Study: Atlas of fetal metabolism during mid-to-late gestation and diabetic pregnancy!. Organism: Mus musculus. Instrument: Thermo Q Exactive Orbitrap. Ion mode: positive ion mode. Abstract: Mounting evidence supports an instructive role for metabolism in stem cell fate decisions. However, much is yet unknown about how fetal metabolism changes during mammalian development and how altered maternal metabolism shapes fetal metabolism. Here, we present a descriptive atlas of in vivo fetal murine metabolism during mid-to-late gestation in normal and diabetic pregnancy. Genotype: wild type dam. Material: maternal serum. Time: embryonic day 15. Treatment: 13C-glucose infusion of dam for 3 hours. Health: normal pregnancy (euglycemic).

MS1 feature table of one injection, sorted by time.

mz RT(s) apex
488.7580 1016 4.8e4
78.9637 1016 4.7e4
796.6958 1016 4.7e4
200.9245 1016 4.6e4
78.9373 1016 4.5e4
408.8363 1016 4.5e4
200.8169 1016 4.2e4
774.7133 1016 4.0e4
650.7136 1016 3.4e4
398.7679 1016 3.4e4
176.9012 1016 3.3e4
698.7381 1016 3.3e4
530.7743 1016 3.3e4
676.7561 1016 3.2e4
630.7300 1016 3.2e4
714.7122 1016 3.2e4
200.8833 1016 3.0e4
286.8345 1016 2.8e4
204.8893 1016 2.5e4
78.9583 1016 2.3e4
162.9212 1016 2.1e4
685.7486 1016 2.0e4
152.9716 1016 1.9e4
218.8651 1019 2.6e5
360.8122 1019 2.4e5
444.7941 1019 2.3e5
262.8546 1019 1.6e5
338.8044 1019 1.5e5
160.8796 1019 1.4e5
506.7945 1019 1.2e5
606.7501 1019 1.1e5
422.8124 1019 1.1e5
160.8953 1019 8.6e4
628.7320 1019 8.3e4
466.7761 1019 7.6e4
160.9078 1019 7.6e4
712.7135 1019 6.7e4
446.7921 1019 6.6e4
460.7680 1019 5.8e4
690.7315 1019 5.1e4
522.7682 1019 4.6e4
508.7926 1019 3.8e4
340.8025 1019 3.6e4
812.6690 1019 3.1e4
354.7782 1019 2.8e4
78.9379 1019 2.7e4
94.9541 1019 2.6e4
162.8759 1019 2.2e4
798.6936 1019 2.1e4
468.7737 1019 2.0e4
300.8102 1023 1.2e5
238.8746 1023 9.2e4
144.9493 1023 8.5e4
160.8477 1023 7.8e4
362.8100 1023 6.9e4
180.8708 1023 5.1e4
112.9797 1023 3.7e4
160.9282 1023 3.4e4
176.8488 1023 3.4e4
424.8103 1023 2.8e4
566.7315 1023 2.6e4
232.0394 1023 2.4e4
176.8665 1023 2.2e4
504.7314 1023 2.1e4
524.7661 1023 1.9e4
693.7345 1023 1.3e4
276.8304 1026 1.8e5
338.8303 1026 1.1e5
140.9171 1026 8.8e4
243.9796 1026 4.5e4
544.7500 1026 3.9e4
608.7483 1026 3.9e4
728.6877 1026 3.5e4
94.9053 1026 3.4e4
340.8283 1026 3.3e4
438.7861 1026 3.1e4
160.8729 1026 2.8e4
234.8389 1026 2.7e4
706.7050 1026 2.2e4
462.7660 1026 2.0e4
162.8440 1026 1.7e4
790.6869 1026 1.6e4
526.7133 1026 1.6e4
814.6682 1026 1.3e4
620.7435 1026 1.3e4
160.8776 1029 1.1e5
232.8408 1029 1.1e5
160.9214 1029 8.9e4
278.8285 1029 5.4e4
376.7860 1029 4.6e4
314.7859 1029 4.3e4
176.8988 1029 3.3e4
94.9396 1029 3.1e4
94.9549 1029 2.3e4
176.8670 1029 2.2e4
240.8727 1029 2.2e4
378.7838 1029 1.6e4
172.9187 1029 1.6e4
834.6514 1029 1.5e4
400.7660 1029 1.4e4
666.6876 1029 1.4e4
98.9260 1029 1.4e4
560.7231 1029 1.2e4
629.7320 1029 1.1e4
709.7086 1029 1.0e4
277.0936 1033 4.0e4
622.7237 1033 3.3e4
316.7840 1033 1.2e4
754.7037 1033 1.1e4
158.9215 1033 8.1e3
288.0055 1036 4.3e4
198.9221 1036 3.0e4
421.1716 1036 1.3e4
476.7419 1036 1.3e4
659.7308 1036 1.2e4
710.7079 1036 1.0e4
660.6790 1036 1.0e4
766.6428 1036 9.0e3
617.7405 1040 9.9e3
228.1950 1040 9.2e3
157.9791 1040 8.2e3
762.6889 1040 6.9e3
609.7529 1043 1.1e4
720.6982 1043 9.8e3
118.0723 1043 6.1e3
818.6781 1050 7.1e3
101.0711 1050 5.0e3
635.7709 1053 8.2e3
864.7043 1057 1.4e4
746.7143 1057 8.3e3
802.7034 1057 7.6e3
669.7746 1057 6.6e3
740.7038 1057 6.5e3
964.6616 1057 6.3e3
212.1770 1060 2.1e4
730.7407 1060 9.0e3
560.8270 1060 8.5e3
948.6862 1060 7.9e3
688.7507 1060 7.8e3
638.7750 1060 7.3e3
627.7836 1060 7.1e3
556.7657 1060 6.9e3
722.7570 1060 6.7e3
677.7615 1060 6.2e3
640.7476 1060 5.7e3
117.1386 1060 5.4e3
764.7480 1063 1.7e4
702.7479 1063 1.3e4
646.7591 1063 8.8e3
456.8102 1067 1.7e4
932.7115 1067 9.7e3
314.8880 1067 8.3e3
600.7298 1067 5.0e3
672.7779 1071 8.2e3
724.7293 1071 7.9e3
706.7827 1071 7.2e3
129.9565 1071 6.2e3
614.8137 1071 6.1e3
128.9692 1071 5.7e3
653.8010 1071 5.7e3
118.1000 1071 5.7e3
340.8803 1074 2.4e4
586.8178 1074 1.3e4
630.7868 1074 1.2e4
714.7678 1074 9.9e3
212.9349 1074 8.9e3
619.7966 1074 7.1e3
703.7783 1074 6.7e3
292.8806 1074 6.6e3
632.8444 1074 6.6e3
117.0657 1074 5.0e3
649.7659 1074 4.8e3
234.9168 1078 1.3e5
380.8986 1078 3.6e4
580.8103 1078 3.4e4
564.8365 1078 2.5e4
648.8183 1078 2.1e4
748.7741 1078 1.9e4
626.8364 1078 1.6e4
686.7740 1078 1.5e4
602.7919 1078 1.4e4
462.8182 1078 1.4e4
732.8000 1078 1.4e4
726.7918 1078 1.3e4
848.7301 1078 1.2e4
832.7559 1078 1.2e4
670.7997 1078 1.1e4
464.8806 1078 1.1e4
548.8626 1078 1.1e4
252.9273 1078 1.1e4
486.8626 1078 1.1e4
524.8181 1078 8.9e3
394.8518 1078 8.4e3
816.7823 1078 7.3e3
608.8001 1078 7.0e3
810.7749 1078 6.8e3
756.7609 1078 6.6e3
570.8440 1078 6.6e3
610.8625 1078 6.4e3
128.9919 1078 6.2e3
611.8103 1078 5.5e3
798.7511 1078 5.2e3
698.7953 1078 5.1e3
185.9228 1078 5.0e3
641.7781 1078 5.0e3
220.1768 1078 4.7e3
312.8906 1081 1.2e5
334.8724 1081 9.5e4
290.8829 1081 8.9e4
296.9168 1081 7.6e4
396.8725 1081 6.1e4
274.9090 1081 5.9e4
318.8986 1081 5.9e4
542.8547 1081 5.1e4
356.8542 1081 4.1e4
418.8544 1081 3.1e4
274.9349 1081 3.1e4
664.7921 1081 3.0e4
358.9168 1081 2.5e4
396.8467 1081 2.3e4
502.8363 1081 2.3e4
480.8545 1081 2.2e4
526.8809 1081 2.1e4
518.8101 1081 2.1e4
212.0835 1081 2.0e4
402.8806 1081 1.8e4
458.8725 1081 1.8e4
478.7923 1081 1.8e4
642.8102 1081 1.7e4
440.8363 1081 1.6e4
484.8932 1081 1.5e4
540.7919 1081 1.2e4
257.1514 1081 1.2e4
710.8179 1081 1.1e4
424.8625 1081 9.7e3
916.7380 1081 9.4e3
786.7299 1081 8.9e3
624.7733 1081 8.8e3
380.8729 1081 8.7e3
708.7562 1081 8.0e3
622.8014 1081 6.9e3
446.8443 1081 6.9e3
372.8698 1081 6.8e3
770.7563 1081 6.7e3
588.7966 1081 6.6e3
683.7694 1081 6.5e3
442.8989 1081 6.5e3
661.7876 1081 6.5e3
336.8697 1081 6.3e3
584.7560 1081 6.3e3
562.7757 1081 6.2e3
692.7822 1081 6.0e3
118.0509 1081 6.0e3
568.7834 1081 5.8e3
695.7918 1081 5.8e3
546.8018 1081 5.2e3
582.8088 1081 5.1e3
288.1945 1081 5.1e3
645.8136 1081 5.1e3
95.0606 1081 4.7e3
544.8538 1081 4.5e3
212.0623 1085 2.1e4
412.8207 1085 1.9e4
711.7655 1085 5.3e3
518.7845 1085 5.0e3
150.0262 1085 4.5e3
460.8231 1088 6.0e3
118.1201 1092 7.6e3
177.0541 1092 5.5e3
184.9860 1092 5.0e3
151.0861 1092 4.6e3
328.8789 1099 1.4e4
166.1068 1099 1.2e4
180.9634 1099 1.2e4
250.9321 1099 1.1e4
476.7951 1103 6.8e3
144.9327 1103 5.4e3
288.8876 1103 5.2e3
302.9007 1103 4.9e3
89.0712 1103 4.9e3
279.0920 1103 4.8e3
604.7689 1103 4.5e3
758.7403 1107 4.9e3
206.9427 1110 1.8e4
410.8252 1110 7.6e3
488.7580 1110 5.0e3
500.8673 1114 2.2e4
344.8537 1114 1.1e4
304.8614 1114 1.0e4
550.7579 1114 5.6e3
712.7136 1114 5.3e3
592.7747 1114 5.3e3
123.1166 1114 5.1e3
466.7755 1114 5.1e3
228.9501 1117 1.2e4
242.8772 1117 7.0e3
528.7759 1117 6.0e3
262.8547 1117 6.0e3
606.7500 1117 5.7e3
506.7947 1117 5.7e3
160.9547 1117 5.2e3
160.8782 1117 4.7e3
426.7988 1117 4.5e3
222.9164 1121 3.2e4
298.8121 1121 1.5e4
338.8046 1121 6.0e3
360.8273 1121 5.7e3
324.8291 1121 5.6e3
430.8189 1121 5.1e3
236.8696 1121 4.7e3
404.7759 1121 4.6e3
238.8903 1125 2.1e4
196.9373 1125 1.1e4
516.8415 1125 9.2e3
360.8122 1125 9.2e3
282.8796 1125 5.8e3
212.9110 1125 5.2e3
300.8103 1125 5.0e3
366.8645 1125 4.7e3
216.9087 1125 4.6e3
404.8207 1125 4.5e3
328.9087 1125 4.4e3
110.0601 1125 4.0e3
150.1201 1125 4.0e3
172.9188 1128 1.1e4
258.8512 1128 6.9e3
382.8398 1128 6.9e3
338.8494 1128 6.8e3
320.8354 1128 6.7e3
276.8304 1128 6.0e3
182.9484 1128 5.9e3
160.9229 1128 4.7e3
144.9330 1128 4.6e3
466.8228 1128 4.2e3
156.9450 1132 3.5e4
184.9607 1132 1.0e4
300.8932 1132 1.0e4
278.9110 1132 9.9e3
220.8955 1132 7.4e3
344.8821 1132 6.9e3
157.9790 1132 6.7e3
218.8590 1132 5.3e3
371.9876 1132 4.5e3
143.0698 1132 3.9e3
316.8820 1132 3.6e3
316.8673 1135 9.0e3
398.8147 1135 5.8e3
322.8750 1135 5.7e3
377.9953 1135 5.6e3
560.7741 1135 5.2e3
175.9691 1135 4.3e3
282.8950 1135 4.2e3
177.1481 1135 4.0e3
234.9219 1139 1.6e4
394.8442 1139 1.5e4
196.8772 1139 1.4e4
212.9400 1139 9.4e3
174.8954 1139 7.0e3
127.0751 1139 4.2e3
163.0747 1139 3.8e3
180.9033 1143 2.2e4
158.9215 1143 1.8e4
218.0416 1143 1.3e4
356.0136 1143 7.3e3
478.8289 1143 4.7e3
400.8533 1143 4.4e3
212.1369 1146 8.7e3
351.1299 1146 4.6e3
149.0593 1146 4.0e3
376.8368 1146 3.9e3
312.8987 1150 1.9e4
378.8715 1150 1.9e4
356.8880 1150 1.9e4
211.9563 1150 1.5e4
322.9010 1150 8.2e3
540.8290 1150 6.0e3
372.8612 1150 5.8e3
460.8182 1150 5.7e3
202.8853 1150 5.5e3
219.0259 1150 5.3e3
416.8541 1150 4.9e3
294.9008 1150 4.4e3
556.8029 1150 4.1e3
187.0955 1150 3.9e3
142.0261 1153 2.2e4
290.9167 1153 1.2e4
454.8111 1153 1.2e4
235.9559 1153 1.2e4
312.0241 1153 6.7e3
313.9323 1153 6.3e3
544.8009 1153 5.5e3
316.8956 1153 5.4e3
406.8494 1153 5.3e3
338.8772 1153 4.1e3
91.0538 1153 4.0e3
289.9327 1157 2.6e4
434.8651 1157 2.1e4
390.8754 1157 2.0e4
538.7948 1157 4.9e3
198.1483 1157 4.5e3
